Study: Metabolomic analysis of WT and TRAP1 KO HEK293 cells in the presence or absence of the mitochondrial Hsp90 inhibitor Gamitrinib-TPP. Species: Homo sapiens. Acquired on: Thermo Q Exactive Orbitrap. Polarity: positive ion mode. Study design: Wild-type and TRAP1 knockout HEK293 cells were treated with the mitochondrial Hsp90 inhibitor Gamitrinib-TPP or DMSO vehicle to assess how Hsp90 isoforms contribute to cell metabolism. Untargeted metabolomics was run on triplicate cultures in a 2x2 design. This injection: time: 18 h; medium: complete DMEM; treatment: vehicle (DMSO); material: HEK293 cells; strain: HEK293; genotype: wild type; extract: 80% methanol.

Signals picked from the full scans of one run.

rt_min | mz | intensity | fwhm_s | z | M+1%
7.42 | 118.086 | 2.3e7 | 17 | 1 | 6
7.42 | 140.068 | 2.2e6 | 14 | 1 | 5
7.42 | 156.042 | 3.7e5 | 14 | 1 | 6
7.51 | 104.992 | 5.1e5 | 11 | - | -
7.51 | 315.166 | 3.0e5 | 9 | 1 | 12
7.53 | 86.096 | 4.5e6 | 6 | - | -
7.53 | 130.159 | 5.3e5 | 10 | - | -
7.57 | 198.087 | 1.5e6 | 11 | 1 | 10
7.61 | 104.992 | 4.7e5 | 9 | - | -
7.61 | 95.060 | 4.1e5 | 78 | - | -
7.63 | 132.102 | 8.2e7 | 15 | 1 | 0
7.63 | 86.096 | 5.6e6 | 10 | 1 | 5
7.63 | 176.066 | 1.2e6 | 16 | 1 | 7
7.65 | 255.119 | 3.8e5 | 18 | - | -
7.65 | 133.099 | 2.8e5 | 13 | 1 | 9
7.67 | 171.076 | 5.6e5 | 13 | 1 | 8
7.67 | 248.149 | 3.0e5 | 14 | 1 | 13
7.67 | 277.101 | 2.8e5 | 40 | - | -
7.74 | 162.076 | 8.4e5 | 14 | 1 | 7
7.84 | 328.139 | 8.6e5 | 14 | - | -
7.84 | 350.121 | 2.8e5 | 14 | 1 | 16
7.89 | 81.045 | 1.1e6 | 8 | - | -
7.93 | 178.086 | 4.9e5 | 14 | 1 | 9
8.00 | 205.097 | 4.6e6 | 17 | 1 | 12
8.00 | 188.071 | 2.3e6 | 15 | 1 | 12
8.00 | 159.092 | 3.7e5 | 15 | 1 | 9
8.00 | 249.061 | 3.5e5 | 17 | 1 | 12
8.02 | 81.045 | 1.1e6 | 13 | - | -
8.04 | 294.154 | 1.2e6 | 15 | 1 | 14
8.04 | 141.066 | 7.7e5 | 13 | 1 | 7
8.04 | 104.053 | 3.5e5 | 13 | - | -
8.04 | 316.137 | 3.5e5 | 14 | 1 | 14
8.06 | 150.058 | 1.8e7 | 14 | 1 | 0
8.06 | 133.032 | 2.2e6 | 14 | 1 | 6
8.06 | 151.062 | 1.0e6 | 13 | 1 | 2
8.06 | 194.022 | 5.1e5 | 15 | 1 | 7
8.08 | 104.071 | 4.4e5 | 133 | - | -
8.16 | 135.003 | 5.8e5 | 18 | 1 | 4
8.34 | 222.005 | 3.6e5 | 55 | 1 | 7
8.36 | 128.954 | 6.7e5 | 27 | - | -
8.43 | 104.992 | 5.2e5 | 124 | - | -
8.51 | 162.050 | 4.5e5 | 13 | 1 | 8
8.57 | 70.065 | 9.1e5 | 6 | 1 | 6
8.57 | 116.066 | 3.4e5 | 6 | - | -
8.60 | 118.086 | 2.6e7 | 16 | 1 | 0
8.60 | 119.089 | 1.5e6 | 16 | 1 | 2
8.60 | 72.081 | 1.3e6 | 16 | 1 | 5
8.62 | 83.060 | 1.4e6 | 41 | - | -
8.62 | 116.066 | 4.7e5 | 10 | - | -
8.64 | 160.034 | 1.1e6 | 17 | 1 | 7
8.66 | 116.071 | 8.6e7 | 16 | 1 | 6
8.66 | 81.045 | 1.0e6 | 61 | - | -
8.68 | 70.065 | 1.2e6 | 11 | - | -
8.68 | 124.087 | 8.5e5 | 9 | - | -
8.68 | 117.068 | 3.2e5 | 16 | 1 | 9
8.70 | 116.074 | 5.3e5 | 15 | 1 | 5
8.70 | 303.056 | 4.5e5 | 15 | - | -
8.70 | 234.077 | 3.0e5 | 23 | - | -
8.70 | 215.040 | 2.9e5 | 17 | - | -
8.72 | 325.038 | 7.5e5 | 16 | 1 | 11
8.72 | 116.066 | 5.5e5 | 11 | - | -
8.74 | 170.092 | 2.1e6 | 17 | - | -
8.74 | 174.014 | 9.9e5 | 19 | 1 | 6
8.74 | 141.066 | 4.7e5 | 16 | 1 | 6
8.89 | 312.111 | 3.0e5 | 17 | 1 | 13
9.00 | 128.954 | 6.6e5 | 12 | - | -
9.04 | 222.005 | 3.6e5 | 52 | - | -
9.06 | 183.061 | 3.6e5 | 194 | - | -
9.06 | 206.027 | 2.9e5 | 53 | - | -
9.10 | 165.051 | 2.9e6 | 187 | 1 | 11
9.10 | 181.028 | 2.1e6 | 188 | - | -
9.10 | 206.077 | 1.5e6 | 163 | 1 | 4
9.10 | 225.072 | 4.6e5 | 113 | 1 | 13
9.12 | 162.112 | 6.6e7 | 15 | 1 | 8
9.12 | 192.024 | 7.8e5 | 16 | 1 | 7
9.12 | 184.094 | 5.0e5 | 14 | 1 | 10
9.14 | 83.060 | 2.1e6 | 14 | - | -
9.14 | 146.165 | 6.1e5 | 162 | 1 | 9
9.14 | 241.049 | 4.3e5 | 111 | 1 | 11
9.14 | 280.139 | 3.0e5 | 14 | 1 | 15
9.16 | 160.133 | 3.6e6 | 15 | 1 | 8
9.18 | 182.081 | 1.5e7 | 16 | 1 | 10
9.18 | 136.076 | 1.7e6 | 16 | 1 | 8
9.18 | 222.055 | 1.1e6 | 172 | - | -
9.18 | 147.121 | 8.4e5 | 15 | 1 | 3
9.20 | 146.118 | 1.1e7 | 15 | 1 | 0
9.20 | 165.054 | 1.5e6 | 16 | 1 | 9
9.25 | 139.050 | 1.0e6 | 13 | 1 | 6
9.25 | 226.045 | 9.9e5 | 18 | 1 | 9
9.27 | 144.102 | 6.3e5 | 15 | 1 | 10
9.42 | 104.107 | 1.9e6 | 7 | - | -
9.48 | 170.092 | 8.7e5 | 15 | - | -
9.53 | 104.107 | 4.5e6 | 5 | - | -
9.55 | 122.081 | 9.0e5 | 22 | 1 | 6
9.62 | 128.954 | 8.6e5 | 48 | 1 | 1
9.66 | 104.107 | 6.5e6 | 21 | 1 | 5
9.66 | 205.068 | 3.2e5 | 22 | 1 | 7
9.79 | 104.071 | 1.2e6 | 21 | 1 | 5
9.86 | 166.053 | 1.7e6 | 12 | 1 | 5
9.86 | 188.035 | 9.7e5 | 11 | 1 | 6
9.88 | 234.077 | 8.1e5 | 18 | - | -
9.92 | 203.053 | 1.3e6 | 18 | 1 | 6
9.92 | 263.061 | 4.7e5 | 26 | - | -
9.94 | 105.042 | 1.1e6 | 101 | 1 | 5
9.94 | 244.079 | 3.7e5 | 16 | 1 | 9
9.96 | 132.067 | 2.4e6 | 11 | - | -
9.98 | 114.091 | 2.0e6 | 156 | - | -
9.98 | 83.060 | 1.6e6 | 16 | - | -
9.98 | 136.048 | 1.2e6 | 4 | - | -
10.00 | 132.101 | 7.3e5 | 13 | - | -
10.00 | 90.055 | 6.0e5 | 6 | - | -
10.00 | 162.112 | 5.0e5 | 4 | - | -
10.06 | 114.091 | 2.3e6 | 7 | - | -
10.06 | 132.068 | 1.7e6 | 14 | 1 | 9
10.08 | 176.041 | 8.9e5 | 17 | - | -
10.08 | 307.110 | 3.8e5 | 13 | - | -
10.12 | 132.081 | 3.1e6 | 19 | 1 | 2
10.12 | 132.071 | 2.4e6 | 7 | - | -
10.12 | 118.086 | 9.2e5 | 8 | - | -
10.14 | 136.048 | 6.6e6 | 10 | - | -
10.14 | 133.074 | 4.5e6 | 11 | - | -
10.14 | 83.060 | 2.0e6 | 12 | - | -
10.14 | 132.083 | 1.1e6 | 21 | 1 | 5
10.16 | 258.110 | 2.4e6 | 14 | 1 | 10
10.16 | 416.197 | 9.3e5 | 10 | 1 | 10
10.16 | 102.055 | 7.5e5 | 5 | - | -
10.16 | 177.075 | 5.3e5 | 17 | - | -
10.16 | 344.134 | 4.6e5 | 15 | - | -
10.16 | 296.066 | 3.2e5 | 12 | - | -
10.18 | 154.059 | 2.7e7 | 18 | 1 | 4
10.18 | 263.146 | 2.3e7 | 14 | 1 | 8
10.18 | 170.032 | 4.5e6 | 18 | 1 | 5
10.18 | 285.128 | 3.5e6 | 11 | 1 | 9
10.18 | 280.092 | 2.4e6 | 14 | 1 | 9
10.18 | 118.086 | 1.0e6 | 5 | - | -
10.18 | 264.143 | 3.7e5 | 14 | - | -
10.18 | 155.056 | 3.3e5 | 18 | - | -
10.20 | 132.077 | 4.1e8 | 21 | 1 | 0
10.20 | 133.080 | 1.9e7 | 21 | 1 | 2
10.20 | 136.048 | 6.7e6 | 8 | 1 | 5
10.20 | 133.074 | 4.7e6 | 11 | 1 | 5
10.22 | 114.091 | 2.3e6 | 7 | - | -
10.22 | 83.060 | 2.0e6 | 7 | - | -
10.22 | 295.098 | 3.3e5 | 11 | - | -
10.24 | 90.055 | 6.5e6 | 6 | - | -
10.24 | 132.082 | 3.1e6 | 21 | - | -
10.24 | 168.077 | 5.1e5 | 19 | 1 | 16
10.24 | 114.066 | 4.5e5 | 24 | - | -
10.26 | 102.055 | 1.6e6 | 6 | 1 | 5
10.26 | 74.060 | 1.1e6 | 8 | - | -
10.28 | 260.135 | 4.5e5 | 11 | - | -
10.28 | 132.090 | 2.8e5 | 18 | - | -
10.30 | 391.101 | 8.4e5 | 11 | 1 | 17
10.32 | 120.066 | 2.8e7 | 14 | 1 | 4
10.32 | 132.073 | 1.7e6 | 7 | - | -
10.32 | 74.060 | 1.1e6 | 10 | - | -
10.32 | 305.069 | 3.3e5 | 11 | - | -
10.34 | 129.066 | 1.7e7 | 13 | 1 | 5
10.34 | 90.055 | 8.5e6 | 6 | 1 | 3
10.34 | 178.059 | 8.3e6 | 11 | 1 | 6
10.34 | 164.029 | 1.6e6 | 14 | 1 | 5
10.34 | 203.052 | 7.1e5 | 11 | - | -
10.34 | 194.033 | 6.0e5 | 10 | - | -
10.34 | 156.069 | 3.5e5 | 13 | - | -
10.36 | 247.058 | 7.8e5 | 11 | 1 | 7
10.36 | 132.102 | 6.2e5 | 57 | - | -
10.38 | 118.086 | 1.2e6 | 13 | - | -
10.38 | 269.039 | 4.4e5 | 12 | - | -
10.38 | 200.041 | 3.9e5 | 13 | - | -
10.40 | 156.077 | 7.9e7 | 17 | 1 | 7
10.40 | 110.071 | 1.7e6 | 17 | 1 | 8
10.40 | 157.074 | 8.6e5 | 16 | - | -
10.42 | 110.027 | 2.7e6 | 5 | - | -
10.42 | 83.060 | 1.9e6 | 10 | - | -
10.42 | 105.042 | 7.9e5 | 10 | - | -
10.46 | 146.092 | 9.3e5 | 14 | - | -
10.52 | 167.048 | 2.3e6 | 6 | - | -
10.52 | 158.154 | 1.3e6 | 713 | - | -
10.52 | 143.049 | 1.1e6 | 6 | - | -
10.54 | 131.053 | 1.1e6 | 4 | - | -
10.54 | 144.048 | 2.9e5 | 32 | - | -
10.56 | 110.027 | 7.4e6 | 8 | 1 | 2
10.56 | 84.044 | 2.4e6 | 4 | - | -
10.56 | 83.060 | 2.0e6 | 21 | - | -
10.56 | 274.089 | 5.6e5 | 14 | - | -
10.56 | 349.117 | 5.3e5 | 7 | - | -
10.56 | 773.076 | 4.9e5 | 12 | 1 | 23
10.56 | 235.041 | 4.4e5 | 12 | - | -
10.56 | 229.118 | 4.1e5 | 31 | - | -
10.56 | 305.103 | 3.8e5 | 16 | 1 | 10
10.56 | 219.097 | 2.8e5 | 6 | - | -
10.58 | 282.118 | 2.5e7 | 9 | 1 | 11
10.58 | 252.107 | 4.5e6 | 8 | 1 | 10
10.58 | 148.004 | 2.0e6 | 19 | - | -
10.58 | 251.036 | 1.5e6 | 12 | 1 | 3
10.58 | 264.107 | 1.1e6 | 6 | - | -
10.58 | 180.086 | 7.5e5 | 9 | - | -
10.58 | 398.033 | 7.3e5 | 13 | - | -
10.58 | 523.048 | 7.0e5 | 12 | 1 | 15
10.58 | 162.076 | 6.5e5 | 9 | - | -
10.58 | 365.105 | 5.1e5 | 19 | 1 | 15
10.58 | 74.060 | 4.9e5 | 54 | - | -
10.58 | 420.015 | 4.5e5 | 18 | - | -
10.58 | 795.058 | 2.9e5 | 12 | 1 | 23
10.58 | 92.016 | 2.8e5 | 7 | - | -
10.60 | 126.022 | 3.8e7 | 15 | 1 | 2
10.60 | 167.048 | 2.8e6 | 9 | 1 | 5
10.60 | 143.049 | 1.4e6 | 9 | - | -
10.60 | 234.097 | 6.1e5 | 9 | - | -
10.62 | 101.071 | 3.1e6 | 7 | - | -
10.62 | 130.044 | 1.4e6 | 18 | - | -
10.62 | 132.066 | 5.9e5 | 13 | - | -
10.62 | 336.053 | 4.4e5 | 14 | - | -
10.62 | 446.053 | 3.2e5 | 18 | - | -
10.64 | 147.064 | 9.8e5 | 15 | - | -
10.64 | 147.055 | 3.3e5 | 7 | - | -
10.64 | 127.021 | 3.3e5 | 13 | - | -
10.64 | 179.041 | 3.0e5 | 13 | - | -
10.64 | 126.027 | 2.8e5 | 14 | - | -
10.64 | 785.077 | 2.8e5 | 12 | - | -
10.66 | 90.055 | 4.2e6 | 7 | - | -
10.66 | 713.066 | 3.3e6 | 15 | 1 | 11
10.66 | 717.060 | 1.6e6 | 16 | 1 | 5
10.66 | 380.112 | 8.6e5 | 15 | - | -
10.66 | 251.123 | 6.6e5 | 14 | - | -
10.66 | 340.047 | 6.2e5 | 15 | - | -
10.66 | 147.095 | 5.1e5 | 9 | - | -
10.66 | 147.124 | 3.7e5 | 20 | - | -
10.66 | 499.056 | 3.2e5 | 8 | - | -
10.68 | 84.044 | 8.2e6 | 8 | 1 | 4
10.68 | 265.111 | 3.7e6 | 36 | 1 | 14
10.68 | 711.069 | 2.7e6 | 16 | 1 | 13
10.68 | 147.084 | 2.3e6 | 19 | 1 | 16
10.68 | 709.072 | 1.4e6 | 16 | - | -
10.68 | 147.062 | 7.3e5 | 11 | - | -
10.68 | 130.042 | 5.9e5 | 18 | - | -
10.68 | 130.041 | 4.7e5 | 14 | - | -
10.68 | 707.075 | 4.0e5 | 15 | - | -
10.68 | 130.038 | 3.3e5 | 18 | - | -
10.70 | 304.100 | 3.2e6 | 16 | - | -
10.70 | 147.066 | 1.2e6 | 16 | - | -
10.70 | 81.045 | 1.1e6 | 84 | - | -
10.70 | 338.050 | 7.7e5 | 16 | - | -
10.70 | 320.074 | 5.2e5 | 18 | - | -
10.70 | 544.102 | 4.8e5 | 6 | - | -
10.70 | 419.087 | 4.6e5 | 8 | - | -
10.70 | 522.120 | 4.5e5 | 7 | - | -
10.70 | 177.043 | 3.3e5 | 15 | - | -
10.70 | 448.050 | 3.1e5 | 12 | - | -
10.72 | 132.077 | 6.6e7 | 5 | 1 | 5
10.72 | 131.053 | 1.8e7 | 15 | 1 | 11
10.72 | 101.071 | 4.6e6 | 14 | 1 | 5
10.72 | 129.066 | 2.1e6 | 6 | 1 | 13
10.72 | 169.986 | 1.1e6 | 31 | - | -
10.72 | 116.070 | 6.7e5 | 22 | - | -
10.72 | 441.069 | 4.6e5 | 11 | - | -
10.72 | 122.071 | 3.2e5 | 21 | - | -
10.72 | 85.052 | 3.0e5 | 15 | - | -
10.74 | 147.076 | 8.9e8 | 18 | 1 | 6
10.74 | 130.050 | 3.5e8 | 19 | 1 | 0
10.74 | 84.044 | 8.1e6 | 7 | 1 | 4
10.74 | 152.031 | 1.0e6 | 7 | - | -
10.76 | 171.076 | 2.4e7 | 20 | 1 | 7
10.76 | 131.053 | 1.8e7 | 6 | 1 | 2
10.76 | 225.054 | 1.5e6 | 16 | - | -
10.76 | 186.035 | 3.6e5 | 14 | - | -
10.76 | 358.164 | 3.5e5 | 15 | - | -
10.76 | 444.056 | 3.2e5 | 19 | - | -
10.76 | 185.960 | 2.8e5 | 22 | - | -
10.78 | 148.073 | 7.4e6 | 18 | 1 | 5
10.78 | 147.071 | 6.5e6 | 15 | - | -
10.78 | 293.145 | 1.9e6 | 14 | - | -
10.78 | 130.056 | 9.3e5 | 19 | - | -
10.80 | 169.058 | 4.0e7 | 13 | 1 | 6
10.80 | 151.047 | 2.0e6 | 13 | - | -
10.80 | 315.127 | 2.0e6 | 13 | - | -
10.80 | 152.032 | 1.3e6 | 8 | - | -
10.80 | 147.088 | 1.0e6 | 14 | - | -
10.80 | 316.055 | 1.0e6 | 11 | - | -
10.80 | 124.087 | 9.9e5 | 133 | - | -
10.80 | 130.059 | 4.0e5 | 14 | - | -
10.81 | 185.032 | 6.3e6 | 14 | - | -
10.81 | 86.096 | 1.7e6 | 15 | - | -
10.81 | 147.029 | 4.1e5 | 16 | - | -
10.83 | 212.095 | 3.7e6 | 28 | 1 | 8
10.83 | 337.109 | 8.0e5 | 9 | 1 | 14
10.83 | 147.057 | 7.1e5 | 7 | 1 | 16
10.83 | 361.182 | 5.1e5 | 16 | - | -
10.83 | 187.030 | 4.8e5 | 14 | - | -
10.83 | 147.097 | 4.6e5 | 7 | - | -
10.83 | 316.126 | 3.5e5 | 8 | - | -
10.83 | 102.128 | 3.5e5 | 19 | - | -
10.83 | 130.034 | 3.1e5 | 6 | - | -
10.85 | 131.053 | 1.2e7 | 5 | - | -
10.85 | 170.058 | 6.4e6 | 12 | 1 | 4
10.85 | 118.086 | 2.3e6 | 15 | - | -
10.85 | 83.060 | 2.0e6 | 6 | - | -
10.85 | 248.035 | 8.2e5 | 12 | - | -
10.85 | 294.118 | 5.7e5 | 12 | - | -
10.85 | 338.037 | 3.2e5 | 11 | - | -
10.85 | 527.142 | 3.0e5 | 7 | - | -
10.87 | 191.040 | 4.1e6 | 11 | 1 | 5
10.87 | 359.091 | 7.5e5 | 9 | 1 | 16
10.87 | 178.059 | 4.7e5 | 12 | - | -
10.89 | 76.039 | 5.3e6 | 5 | 1 | 2
10.89 | 114.091 | 2.5e6 | 12 | - | -
10.89 | 104.071 | 1.8e6 | 11 | 1 | 5
10.89 | 291.118 | 1.0e6 | 24 | - | -
10.89 | 207.014 | 5.8e5 | 12 | - | -
10.89 | 273.108 | 5.5e5 | 9 | 1 | 15
10.89 | 234.077 | 3.7e5 | 15 | - | -
10.89 | 86.060 | 2.8e5 | 15 | - | -
10.91 | 133.061 | 6.6e6 | 13 | 1 | 5
10.91 | 318.129 | 4.2e6 | 14 | 1 | 14
10.91 | 155.042 | 1.4e6 | 7 | - | -
10.91 | 177.025 | 7.7e5 | 8 | - | -
10.91 | 192.039 | 4.0e5 | 8 | - | -
10.93 | 118.086 | 3.3e6 | 10 | 1 | 6
10.93 | 83.060 | 2.0e6 | 11 | - | -
10.93 | 117.066 | 4.7e5 | 14 | - | -
10.95 | 104.071 | 1.9e6 | 6 | 1 | 5
11.01 | 136.062 | 3.4e5 | 237 | - | -
11.03 | 686.098 | 5.4e5 | 16 | 1 | 23
11.03 | 206.077 | 3.5e5 | 40 | - | -
11.05 | 664.116 | 4.1e6 | 13 | 1 | 27
11.05 | 104.071 | 1.1e6 | 10 | - | -
11.05 | 284.080 | 5.2e5 | 20 | 1 | 11
11.07 | 309.129 | 4.1e7 | 13 | 1 | 12
11.09 | 331.111 | 2.1e7 | 13 | 1 | 12
11.09 | 347.085 | 2.9e6 | 13 | 1 | 13
11.09 | 83.060 | 2.1e6 | 14 | - | -
11.09 | 320.218 | 5.4e5 | 21 | 1 | 17
11.09 | 639.233 | 4.2e5 | 11 | 1 | 30
11.09 | 320.091 | 3.8e5 | 12 | 1 | 15
11.11 | 353.093 | 5.4e5 | 17 | 1 | 14
11.11 | 123.055 | 5.0e5 | 94 | 1 | 8
11.13 | 227.114 | 8.8e5 | 15 | 1 | 12
11.20 | 106.050 | 3.1e6 | 16 | 1 | 3
11.20 | 272.080 | 1.3e6 | 12 | 1 | 8
11.20 | 150.014 | 3.3e5 | 11 | - | -
11.22 | 105.042 | 5.6e5 | 18 | 1 | 7
11.22 | 294.062 | 4.1e5 | 11 | 1 | 10
11.26 | 260.074 | 9.9e6 | 11 | 1 | 8
11.26 | 276.048 | 8.9e5 | 11 | 1 | 8
11.26 | 198.085 | 8.5e5 | 10 | 1 | 6
11.26 | 282.056 | 3.6e5 | 10 | 1 | 9
11.26 | 365.105 | 3.2e5 | 12 | 1 | 12
11.28 | 238.092 | 4.8e6 | 14 | 1 | 9
11.28 | 220.082 | 7.0e5 | 13 | 1 | 11
11.30 | 176.103 | 4.4e6 | 12 | 1 | 6
11.30 | 114.091 | 2.0e6 | 24 | - | -
11.30 | 159.076 | 1.2e6 | 12 | 1 | 7
11.30 | 290.085 | 1.1e6 | 10 | 1 | 8
11.32 | 268.103 | 1.4e6 | 13 | 1 | 10
11.32 | 317.095 | 5.5e5 | 9 | 1 | 12
11.32 | 348.070 | 3.6e5 | 13 | 1 | 12
11.34 | 330.073 | 3.2e6 | 23 | 1 | 11
11.34 | 346.047 | 4.1e5 | 10 | 1 | 10
11.34 | 443.140 | 3.7e5 | 7 | - | -
11.38 | 295.114 | 3.8e5 | 14 | 1 | 31
11.40 | 86.096 | 4.5e5 | 18 | - | -
11.40 | 514.143 | 3.3e5 | 17 | - | -
11.40 | 308.109 | 2.8e5 | 17 | - | -
11.42 | 114.091 | 2.2e6 | 5 | - | -
11.42 | 123.055 | 4.4e5 | 5 | - | -
11.44 | 308.091 | 5.0e7 | 15 | 1 | 10
11.44 | 615.175 | 6.0e5 | 13 | 1 | 26
11.44 | 179.049 | 4.1e5 | 15 | - | -
11.44 | 184.056 | 3.3e5 | 18 | - | -
11.46 | 427.106 | 2.8e6 | 15 | 1 | 13
11.46 | 83.060 | 2.3e6 | 15 | - | -
11.46 | 184.087 | 5.4e5 | 20 | - | -
11.48 | 367.139 | 4.6e7 | 13 | 1 | 11
11.48 | 491.157 | 3.3e6 | 15 | 1 | 19
11.48 | 184.065 | 2.2e6 | 14 | - | -
11.48 | 184.062 | 8.9e5 | 15 | - | -
11.50 | 513.139 | 1.7e6 | 18 | - | -
11.50 | 184.084 | 1.1e6 | 21 | - | -
11.50 | 428.179 | 5.2e5 | 11 | - | -
11.50 | 395.161 | 4.4e5 | 20 | 1 | 10
11.50 | 184.060 | 4.3e5 | 14 | - | -
11.52 | 339.108 | 1.3e6 | 15 | 1 | 11
11.52 | 84.044 | 1.3e6 | 5 | - | -
11.52 | 166.027 | 3.5e5 | 22 | - | -
11.54 | 184.073 | 3.1e8 | 24 | 1 | 6
11.54 | 156.042 | 1.3e6 | 19 | - | -
11.54 | 245.113 | 1.2e6 | 14 | 1 | 12
11.54 | 125.000 | 6.7e5 | 24 | - | -
11.54 | 389.121 | 5.0e5 | 19 | 1 | 8
11.56 | 148.053 | 9.7e5 | 13 | - | -
11.58 | 148.065 | 1.4e6 | 16 | - | -
11.58 | 185.071 | 1.1e6 | 24 | - | -
11.58 | 263.049 | 3.9e5 | 18 | - | -
11.58 | 184.089 | 3.6e5 | 16 | - | -
11.58 | 595.158 | 3.4e5 | 12 | - | -
11.60 | 184.065 | 2.0e6 | 21 | - | -
11.60 | 81.045 | 8.6e5 | 251 | - | -
11.60 | 148.072 | 2.8e5 | 13 | - | -
11.62 | 471.141 | 1.1e6 | 14 | 1 | 19
11.62 | 148.052 | 6.6e5 | 13 | - | -
